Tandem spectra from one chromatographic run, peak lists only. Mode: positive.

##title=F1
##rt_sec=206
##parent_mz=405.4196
59.0639 , 2
84.0827 , 2
100.1118 , 4
149.0341 , 2
237.2371 , 10
239.1559 , 1
387.3381 , 22
405.4199 , 100

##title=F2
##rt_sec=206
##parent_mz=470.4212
100.1135 , 84
161.1377 , 7
350.2463 , 19
369.1263 , 24
410.3587 , 4
411.1667 , 38
417.3620 , 11
417.3740 , 30
417.3949 , 7
425.3041 , 19
435.3878 , 51
453.2137 , 79
453.3665 , 29
470.4163 , 100

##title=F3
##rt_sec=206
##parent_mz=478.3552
88.0774 , 33
88.1134 , 100
149.0263 , 5
391.2893 , 5

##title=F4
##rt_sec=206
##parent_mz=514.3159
100.1131 , 24
119.0811 , 9
135.0808 , 3
415.2169 , 31
514.3146 , 100

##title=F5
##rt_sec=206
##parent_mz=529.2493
113.0993 , 21
113.1075 , 4
417.1510 , 24
529.2497 , 100

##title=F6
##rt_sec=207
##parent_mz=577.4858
119.0836 , 26
120.0875 , 10
133.0614 , 6
243.1016 , 11
264.1293 , 7
391.3553 , 24
397.1982 , 7
412.1806 , 13
478.2048 , 25
532.2776 , 100
541.4625 , 11
559.4533 , 19
559.4794 , 35
577.4819 , 65

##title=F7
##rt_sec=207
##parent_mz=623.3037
59.0616 , 2
59.0667 , 2
563.2005 , 2
563.2433 , 4
623.2950 , 100

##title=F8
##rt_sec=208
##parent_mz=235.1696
57.0729 , 10
83.0611 , 2
100.1089 , 3
123.0477 , 1
152.1168 , 3
174.0079 , 7
174.0871 , 5
179.0999 , 16
218.1146 , 6
235.1696 , 100

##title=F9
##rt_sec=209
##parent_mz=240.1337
85.0400 , 22
127.0853 , 22
127.1003 , 15
177.0564 , 14
180.9829 , 11
195.1260 , 15
240.1311 , 100

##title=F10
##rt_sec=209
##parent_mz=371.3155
57.0768 , 3
59.0636 , 52
88.0747 , 11
88.1144 , 4
111.0383 , 17
129.0596 , 42
147.0616 , 5
147.0716 , 7
221.1024 , 24
241.1946 , 19
259.2037 , 20
353.2917 , 31
371.3109 , 100

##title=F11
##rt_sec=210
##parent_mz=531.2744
119.0847 , 53
133.0655 , 15
135.0865 , 2
157.1051 , 3
235.1482 , 7
235.1591 , 2
243.1021 , 5
263.1257 , 7
277.1146 , 2
307.1221 , 13
397.1920 , 3
397.2041 , 8
411.1858 , 4
531.2729 , 100

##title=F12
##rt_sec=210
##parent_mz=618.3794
88.0785 , 19
88.1129 , 45
119.0846 , 8
133.0617 , 4
397.1985 , 11
531.2727 , 57
558.1649 , 15
559.1628 , 4
577.1950 , 7
618.3815 , 100

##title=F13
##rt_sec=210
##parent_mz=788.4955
59.0632 , 3
184.0721 , 40
725.4116 , 7
788.4877 , 100

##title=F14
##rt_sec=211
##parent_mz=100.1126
53.0424 , 5
55.0579 , 100
83.0878 , 78
100.1146 , 73

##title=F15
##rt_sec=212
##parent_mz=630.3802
100.1127 , 12
119.0849 , 10
133.0631 , 3
235.1422 , 1
263.1285 , 1
307.1268 , 2
397.1999 , 7
531.2754 , 53
630.3806 , 100

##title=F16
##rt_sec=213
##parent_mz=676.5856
100.1134 , 26
181.0900 , 2
286.3116 , 3
498.1504 , 3
557.1815 , 2
559.4625 , 5
577.3598 , 3
577.4856 , 5
613.3966 , 2
616.1785 , 63
616.4268 , 5
616.4468 , 8
659.4040 , 4
676.5852 , 100

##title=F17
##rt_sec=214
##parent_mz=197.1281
113.0370 , 96
113.9433 , 9
113.9545 , 61
114.9519 , 26
141.0902 , 10
154.9803 , 41
155.0820 , 75
155.9724 , 10
155.9826 , 31
169.8938 , 21
197.1244 , 100

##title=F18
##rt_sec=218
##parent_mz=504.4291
88.0760 , 11
88.1150 , 12
119.0849 , 10
145.1040 , 5
165.0876 , 8
187.1496 , 6
337.2122 , 15
353.2026 , 6
384.2541 , 5
428.3679 , 100
446.3742 , 63
469.3455 , 16
487.2790 , 8
504.4248 , 36

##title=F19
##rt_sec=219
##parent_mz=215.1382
69.9614 , 14
88.0381 , 3
98.9815 , 5
113.9507 , 100
131.0783 , 8
131.9639 , 7
154.9767 , 82
154.9971 , 4
174.0085 , 18
198.1291 , 2

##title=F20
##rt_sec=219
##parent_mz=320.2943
88.0778 , 15
88.1149 , 15
98.9747 , 60
100.1093 , 32
140.0060 , 19
153.0633 , 10
200.0563 , 62
219.0586 , 24
237.1400 , 31
320.2951 , 100

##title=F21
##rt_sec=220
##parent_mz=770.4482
100.1092 , 2
770.4486 , 100

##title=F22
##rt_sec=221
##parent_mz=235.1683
179.1070 , 32
193.1133 , 2
235.1706 , 100

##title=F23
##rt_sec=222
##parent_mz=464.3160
74.0953 , 25
74.1025 , 9
181.0259 , 17
256.0230 , 4
299.9396 , 13
447.0956 , 40
447.2642 , 5
447.2883 , 100
464.3167 , 43

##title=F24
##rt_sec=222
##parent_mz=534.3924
88.0787 , 30
88.1132 , 61
100.1096 , 6
143.1234 , 53
397.0569 , 47
439.1177 , 37
517.2562 , 100

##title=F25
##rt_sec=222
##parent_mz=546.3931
83.0836 , 3
100.1090 , 40
228.9934 , 8
245.0468 , 3
417.1587 , 9
418.1580 , 13
512.3526 , 8
529.2922 , 10
546.3946 , 100

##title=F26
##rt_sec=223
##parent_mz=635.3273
163.1143 , 4
215.1470 , 3
219.1721 , 7
223.0538 , 3
241.1905 , 4
271.2014 , 4
279.1139 , 1
361.1086 , 2
467.1355 , 14
523.2053 , 22
579.2644 , 25
594.1542 , 3
618.1812 , 8
635.3281 , 100

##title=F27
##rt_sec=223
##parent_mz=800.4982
59.0612 , 10
59.0703 , 4
100.1116 , 18
740.3526 , 19
800.4909 , 100

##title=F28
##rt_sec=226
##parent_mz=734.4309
100.1119 , 3
184.0719 , 5
219.1787 , 3
279.2294 , 3
327.0752 , 8
523.2114 , 3
567.3112 , 2
616.1738 , 100
635.3237 , 10
635.3434 , 3
638.1442 , 7
638.1666 , 2
674.2300 , 23
734.4336 , 98

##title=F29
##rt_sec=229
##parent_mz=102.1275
58.0682 , 7
60.0476 , 53
60.0845 , 12
74.1005 , 5
102.1296 , 100

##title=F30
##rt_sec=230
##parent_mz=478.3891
88.0778 , 33
88.1131 , 100
117.0102 , 2
118.0192 , 3
149.0222 , 2
183.0452 , 2
229.0012 , 4
395.2629 , 3
418.1675 , 5
435.1645 , 3
436.1650 , 9
478.3832 , 93

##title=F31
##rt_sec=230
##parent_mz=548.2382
117.0393 , 10
133.0107 , 3
159.0824 , 16
175.0568 , 25
175.0785 , 4
191.0562 , 9
217.1250 , 100
267.0048 , 5
291.1389 , 25
291.1597 , 4
355.0694 , 22
531.2097 , 20
531.2277 , 11
531.4387 , 5

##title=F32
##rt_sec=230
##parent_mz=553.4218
59.0686 , 16
377.2121 , 100
493.3676 , 30

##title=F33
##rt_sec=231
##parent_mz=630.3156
223.0636 , 26
225.0616 , 17
267.0024 , 14
281.0512 , 19
343.0103 , 16
355.0710 , 44
356.0697 , 33
357.0698 , 80
371.1026 , 62
372.1039 , 32
373.1011 , 100
431.0834 , 20
447.1156 , 37
595.1572 , 21

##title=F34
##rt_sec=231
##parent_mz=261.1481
98.9762 , 100
99.9799 , 21
139.9982 , 43
141.0072 , 47
158.9987 , 19
159.0315 , 69
160.0020 , 21
160.0355 , 38
201.0303 , 5
201.0648 , 21
220.0616 , 33

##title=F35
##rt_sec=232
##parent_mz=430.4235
88.1157 , 15
100.1104 , 20
100.1224 , 8
125.0996 , 9
156.1468 , 13
174.1473 , 16
297.2829 , 100
347.1767 , 9
359.3640 , 10
377.3833 , 33
395.3472 , 29
395.3861 , 52
413.2976 , 8
413.3148 , 8

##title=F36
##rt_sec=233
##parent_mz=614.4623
100.1172 , 3
119.0879 , 4
133.0698 , 3
177.0912 , 28
281.2485 , 2
415.2275 , 11
429.2325 , 6
473.2492 , 3
489.0613 , 8
496.1503 , 2
555.1848 , 7
569.3691 , 3
597.5109 , 7
614.4610 , 100

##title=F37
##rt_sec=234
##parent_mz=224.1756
84.0857 , 7
91.0531 , 9
122.0710 , 12
123.0531 , 7
138.9631 , 12
140.0726 , 11
141.1016 , 9
150.0257 , 10
164.1191 , 6
165.0594 , 14
182.0879 , 12
182.1264 , 19
207.1217 , 10
224.1766 , 100

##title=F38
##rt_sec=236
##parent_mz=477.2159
117.0088 , 3
117.0131 , 2
159.0242 , 3
165.0298 , 18
183.0393 , 18
229.0009 , 47
250.9234 , 3
379.1085 , 13
417.1592 , 10
435.1711 , 100
477.2205 , 48

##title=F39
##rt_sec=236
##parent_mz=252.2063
109.0414 , 11
126.0680 , 30
149.0257 , 5
150.0319 , 5
151.0939 , 8
168.1118 , 51
169.0980 , 35
179.1043 , 13
193.1077 , 3
210.1222 , 23
210.1592 , 53
235.1648 , 27
235.1833 , 14
252.2066 , 100

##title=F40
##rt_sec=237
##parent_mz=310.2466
58.0682 , 5
100.1134 , 7
101.0595 , 27
126.0922 , 8
135.0925 , 8
181.0516 , 14
185.1000 , 5
240.2018 , 22
250.2277 , 17
293.1748 , 100

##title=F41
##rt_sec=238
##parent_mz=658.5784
83.0890 , 1
100.1120 , 33
268.1325 , 2
318.1739 , 2
319.1893 , 1
473.2536 , 2
573.3941 , 2
597.4191 , 2
597.4289 , 4
598.4141 , 47
620.4156 , 2
641.3893 , 9
641.4316 , 3
658.5748 , 100

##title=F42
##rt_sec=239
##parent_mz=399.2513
57.0719 , 3
59.0623 , 3
74.1010 , 3
100.1133 , 3
101.0986 , 10
198.9639 , 4
199.0710 , 27
256.9479 , 6
256.9699 , 17
299.1655 , 32
338.8855 , 5
338.9640 , 43
338.9854 , 7
399.2458 , 100

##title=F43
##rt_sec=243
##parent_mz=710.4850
100.1158 , 46
119.0864 , 24
237.1606 , 23
279.1208 , 15
611.4172 , 100
625.4078 , 30
650.1220 , 30
650.3776 , 15
665.3428 , 38
666.4099 , 15
693.3680 , 23
693.3893 , 26

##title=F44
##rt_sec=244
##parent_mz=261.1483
98.9746 , 100
99.9804 , 13
140.0017 , 22
141.0098 , 22
159.0082 , 36
160.0323 , 12
201.0645 , 4
220.0522 , 19
220.0910 , 28
261.1445 , 41

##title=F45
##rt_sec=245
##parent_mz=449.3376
59.0627 , 46
308.2004 , 1
328.9571 , 5
350.3396 , 4
366.2078 , 1
449.3389 , 100

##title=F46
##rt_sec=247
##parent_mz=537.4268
59.0639 , 24
88.1120 , 3
271.2102 , 2
416.0425 , 2
477.3286 , 40
537.4254 , 100

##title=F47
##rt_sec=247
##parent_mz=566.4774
88.1126 , 18
147.1163 , 2
243.2091 , 3
265.1750 , 3
369.3503 , 100
419.3488 , 6
461.3631 , 3
479.3757 , 27
566.4757 , 52

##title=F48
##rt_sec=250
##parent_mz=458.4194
88.0839 , 57
88.1145 , 100
100.1129 , 7
233.1303 , 21
413.3196 , 55

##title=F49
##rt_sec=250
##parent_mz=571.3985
133.0841 , 2
383.3334 , 6
413.2670 , 12
413.2890 , 2
467.2388 , 24
509.2611 , 3
509.2838 , 4
511.2481 , 4
511.2841 , 4
571.3903 , 100

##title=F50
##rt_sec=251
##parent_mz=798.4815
149.0257 , 6
184.0723 , 7
261.1438 , 1
279.1551 , 2
279.1640 , 2
391.2851 , 24
497.2061 , 2
563.2800 , 2
563.3014 , 1
699.3423 , 1
699.3727 , 7
738.3113 , 1
780.5825 , 2
798.4809 , 100

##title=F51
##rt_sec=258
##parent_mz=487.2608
83.0510 , 13
147.0739 , 4
211.0464 , 5
279.1158 , 11
320.9092 , 12
323.1779 , 25
339.0344 , 55
353.1908 , 100

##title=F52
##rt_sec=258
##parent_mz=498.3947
88.1166 , 5
100.1117 , 43
101.0987 , 3
199.0797 , 8
299.1579 , 11
316.9047 , 7
344.9533 , 9
372.9717 , 46
378.2780 , 8
399.2523 , 73
433.0609 , 4
463.1006 , 4
481.3564 , 15
498.3906 , 100

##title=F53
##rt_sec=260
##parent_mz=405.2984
57.0731 , 7
71.0877 , 19
84.0883 , 6
127.1514 , 7
149.0238 , 42
167.0367 , 6
194.9284 , 9
238.9158 , 13
261.1471 , 6
285.0015 , 5
298.9743 , 10
300.9426 , 9
322.1781 , 10
405.2951 , 100

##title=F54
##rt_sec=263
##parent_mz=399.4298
57.0747 , 12
59.0626 , 8
88.1132 , 16
100.1154 , 12
101.0987 , 7
123.0722 , 8
143.0120 , 12
199.0742 , 64
299.1630 , 100
312.3270 , 22
338.9677 , 13
339.1859 , 12
381.3066 , 15
382.1877 , 8

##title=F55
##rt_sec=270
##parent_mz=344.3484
88.1096 , 2
98.9854 , 11
152.0587 , 3
153.0681 , 3
174.9936 , 9
215.0239 , 7
233.0323 , 3
250.9984 , 8
251.0465 , 5
327.0056 , 22
327.0792 , 100
327.2054 , 6
344.3503 , 31

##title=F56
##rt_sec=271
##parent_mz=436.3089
148.1119 , 2
149.0245 , 16
167.0311 , 6
228.9984 , 3
279.1563 , 5
306.0365 , 3
315.9744 , 2
363.1068 , 4
376.2873 , 8
391.2870 , 18
418.1705 , 4
419.1661 , 100

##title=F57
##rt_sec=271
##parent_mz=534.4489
100.1141 , 9
362.0855 , 12
362.1916 , 6
377.0912 , 18
397.0449 , 79
411.0912 , 25
427.0904 , 66
433.1512 , 100
439.1289 , 32
478.2227 , 13
517.2469 , 21

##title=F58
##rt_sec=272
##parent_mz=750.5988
100.1126 , 5
129.1389 , 6
184.0738 , 85
237.1670 , 6
413.2687 , 100
690.4728 , 10
715.5771 , 8

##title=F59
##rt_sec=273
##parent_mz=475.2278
147.0195 , 9
147.1171 , 3
148.1202 , 2
165.0336 , 4
305.0316 , 4
307.0410 , 3
335.1772 , 3
361.1002 , 3
362.0973 , 4
363.1036 , 10
417.1550 , 6
418.1627 , 24
419.1660 , 100
475.2272 , 62

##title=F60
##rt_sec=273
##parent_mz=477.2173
159.0811 , 3
193.0405 , 2
205.0428 , 3
213.1647 , 4
215.1431 , 12
223.0521 , 17
243.1740 , 4
271.2049 , 21
279.1149 , 30
305.0341 , 18
335.1770 , 59
361.0972 , 42
417.1589 , 100
477.2176 , 6

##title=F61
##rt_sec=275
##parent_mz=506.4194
88.0792 , 14
88.1139 , 40
147.0153 , 9
147.0296 , 4
271.1982 , 4
321.0322 , 32
335.1748 , 9
377.0781 , 16
377.0965 , 68
418.1738 , 7
433.1532 , 39
433.1678 , 7
489.2199 , 100
506.4220 , 49

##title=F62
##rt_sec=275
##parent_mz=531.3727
59.0633 , 16
119.0889 , 9
133.0677 , 4
365.2006 , 9
377.0950 , 12
397.2051 , 6
531.3802 , 100

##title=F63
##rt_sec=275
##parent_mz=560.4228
88.0776 , 9
88.1138 , 100
361.1003 , 13
361.1897 , 7
361.2028 , 25
417.2570 , 5
473.3243 , 42

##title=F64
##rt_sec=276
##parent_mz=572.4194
100.1124 , 11
223.0601 , 2
271.2091 , 6
305.0337 , 3
305.0493 , 4
335.1692 , 6
335.1975 , 2
361.0824 , 6
361.1006 , 17
361.2024 , 10
417.1595 , 79
417.2538 , 15
473.3185 , 17
572.4195 , 100

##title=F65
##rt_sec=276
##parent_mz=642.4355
119.0847 , 16
239.2395 , 11
385.2978 , 35
457.1319 , 5
487.3422 , 14
491.3305 , 4
505.3529 , 46
512.1890 , 6
513.2006 , 15
569.2664 , 13
607.4117 , 4
625.3206 , 73
625.4131 , 100
642.4415 , 71

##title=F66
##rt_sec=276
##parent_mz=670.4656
105.0716 , 6
119.0904 , 13
239.2374 , 3
385.3005 , 16
414.2951 , 4
457.1414 , 17
505.3473 , 18
610.3659 , 20
624.3134 , 20
624.3325 , 5
625.3137 , 100
625.3972 , 5
625.4308 , 20
629.3261 , 42

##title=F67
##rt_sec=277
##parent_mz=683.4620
335.1826 , 3
454.1249 , 4
455.1320 , 3
500.4445 , 5
510.1885 , 12
511.1903 , 16
566.2496 , 7
567.2529 , 16
621.3090 , 6
622.3145 , 19
623.3184 , 100
624.4521 , 3
666.3632 , 3
683.4520 , 3

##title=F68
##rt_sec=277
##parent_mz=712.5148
88.1133 , 47
89.1175 , 24
184.0782 , 10
505.3600 , 11
621.2814 , 19
621.3109 , 65
621.3317 , 12
622.3250 , 25
643.2672 , 29
643.2977 , 54
644.3042 , 45
668.4373 , 19
694.3740 , 100

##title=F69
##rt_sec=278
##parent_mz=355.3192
57.0721 , 10
84.0779 , 13
85.1031 , 15
95.0897 , 18
97.0639 , 10
97.1009 , 15
101.0858 , 11
199.0743 , 25
295.1874 , 30
321.3210 , 24
337.3010 , 27
337.3129 , 84
338.3443 , 100
355.3227 , 35

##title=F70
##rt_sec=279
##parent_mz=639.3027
223.0512 , 6
272.2087 , 4
279.1138 , 6
280.1172 , 4
335.1768 , 6
336.1800 , 7
453.1213 , 7
454.1252 , 10
509.1837 , 16
510.1869 , 33
565.2463 , 7
566.2494 , 34
621.3085 , 7
622.3105 , 100

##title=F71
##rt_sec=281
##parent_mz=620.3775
271.2054 , 11
279.1159 , 12
335.1783 , 24
415.1455 , 20
453.1240 , 17
509.1870 , 98
525.2055 , 7
525.2271 , 22
537.2520 , 14
555.2679 , 15
560.3487 , 11
565.2478 , 100
605.2808 , 7
620.3755 , 13

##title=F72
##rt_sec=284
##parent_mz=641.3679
455.1302 , 3
456.1323 , 3
510.1870 , 2
511.1905 , 10
512.1923 , 16
567.2535 , 5
568.2537 , 15
623.3164 , 5
624.3185 , 100

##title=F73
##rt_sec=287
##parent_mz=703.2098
184.0731 , 35
223.0631 , 12
281.0463 , 10
342.0216 , 11
355.0717 , 34
356.0706 , 40
371.0995 , 28
372.0990 , 29
429.0827 , 16
430.0930 , 20
446.1243 , 19
616.1926 , 11
643.2928 , 68
703.2137 , 100

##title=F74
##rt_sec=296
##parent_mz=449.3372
59.0640 , 55
350.3454 , 4
362.2216 , 4
431.3865 , 8
449.3395 , 100

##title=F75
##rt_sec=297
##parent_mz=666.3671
335.1810 , 3
509.1852 , 13
565.2421 , 10
621.3116 , 85
666.3675 , 100

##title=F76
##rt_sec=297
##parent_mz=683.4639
59.0631 , 6
454.1308 , 3
510.1885 , 7
511.1944 , 12
566.2571 , 2
567.2349 , 2
610.2903 , 12
622.3191 , 10
623.1391 , 2
623.3152 , 22
623.3353 , 7
623.4290 , 2
666.3558 , 2
683.4652 , 100

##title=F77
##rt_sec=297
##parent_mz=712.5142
88.0793 , 71
88.1119 , 100
88.1173 , 34
621.3383 , 32
625.4180 , 63

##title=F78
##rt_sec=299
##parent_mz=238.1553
84.0807 , 11
88.1110 , 23
112.0471 , 7
136.0417 , 22
154.0981 , 13
179.0518 , 25
196.1066 , 52
196.1407 , 100
196.9191 , 58
221.1545 , 46

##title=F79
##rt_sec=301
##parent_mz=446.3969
109.1053 , 3
112.1215 , 3
140.0793 , 17
165.0545 , 3
165.0900 , 75
428.3785 , 100
428.3926 , 30
429.3543 , 10
429.3777 , 28
446.3959 , 99

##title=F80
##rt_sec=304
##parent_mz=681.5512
335.1731 , 1
433.1510 , 1
453.1261 , 1
468.4730 , 2
474.4648 , 2
492.4683 , 1
498.4841 , 17
509.1862 , 4
565.2504 , 4
621.3123 , 23
622.4792 , 36
639.3183 , 4
664.4656 , 1
681.5533 , 100

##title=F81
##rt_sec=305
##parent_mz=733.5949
184.0733 , 31
675.5435 , 100
733.5933 , 15

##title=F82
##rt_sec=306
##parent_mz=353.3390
69.0706 , 66
69.0764 , 8
184.1106 , 9
270.1095 , 66
285.2852 , 46
311.1729 , 36
311.2102 , 60
335.2904 , 12
336.2033 , 100

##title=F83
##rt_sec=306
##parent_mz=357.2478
118.9216 , 7
162.9553 , 20
340.1876 , 30
348.2395 , 42
357.2478 , 100

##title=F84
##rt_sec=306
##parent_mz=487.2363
147.0186 , 13
147.1184 , 4
361.0996 , 25
417.1581 , 100
487.2360 , 58

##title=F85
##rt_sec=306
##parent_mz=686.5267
86.0972 , 2
184.0739 , 57
280.2666 , 3
474.4710 , 10
514.4608 , 25
514.4911 , 3
545.4612 , 4
638.4092 , 6
638.4563 , 64
638.4929 , 4
675.5457 , 100
676.5427 , 3
686.5352 , 56

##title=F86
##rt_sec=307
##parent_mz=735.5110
184.0750 , 16
185.0838 , 5
514.4551 , 6
552.4918 , 6
616.1703 , 17
617.1793 , 22
617.1928 , 10
638.4627 , 8
675.2501 , 13
676.5500 , 29
677.5504 , 100
677.5793 , 11
697.5245 , 9
705.5089 , 14

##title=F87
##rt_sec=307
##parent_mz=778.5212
100.1119 , 11
184.0738 , 100
616.1729 , 44
617.1757 , 17
697.5312 , 53
716.4891 , 83

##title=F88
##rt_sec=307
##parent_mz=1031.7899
622.2950 , 1
675.5372 , 2
694.5086 , 23
697.5350 , 23
699.5250 , 6
721.5145 , 5
971.4693 , 1
1031.7856 , 100

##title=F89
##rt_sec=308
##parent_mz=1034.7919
514.4575 , 5
638.4290 , 3
638.4655 , 11
697.5245 , 100
698.5399 , 4
1014.0005 , 8
1034.7948 , 66

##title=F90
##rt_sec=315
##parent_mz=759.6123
184.0739 , 27
701.5611 , 100
759.6047 , 20

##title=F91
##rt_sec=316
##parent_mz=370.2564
81.0706 , 3
118.9171 , 6
162.9482 , 45
262.2410 , 6
262.2593 , 15
294.2126 , 13
361.2524 , 55
370.2587 , 100

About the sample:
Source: Homo sapiens
Method: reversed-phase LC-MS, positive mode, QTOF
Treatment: rest
Material: plasma
Clinical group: scleroderma, low risk of PAH
Dataset: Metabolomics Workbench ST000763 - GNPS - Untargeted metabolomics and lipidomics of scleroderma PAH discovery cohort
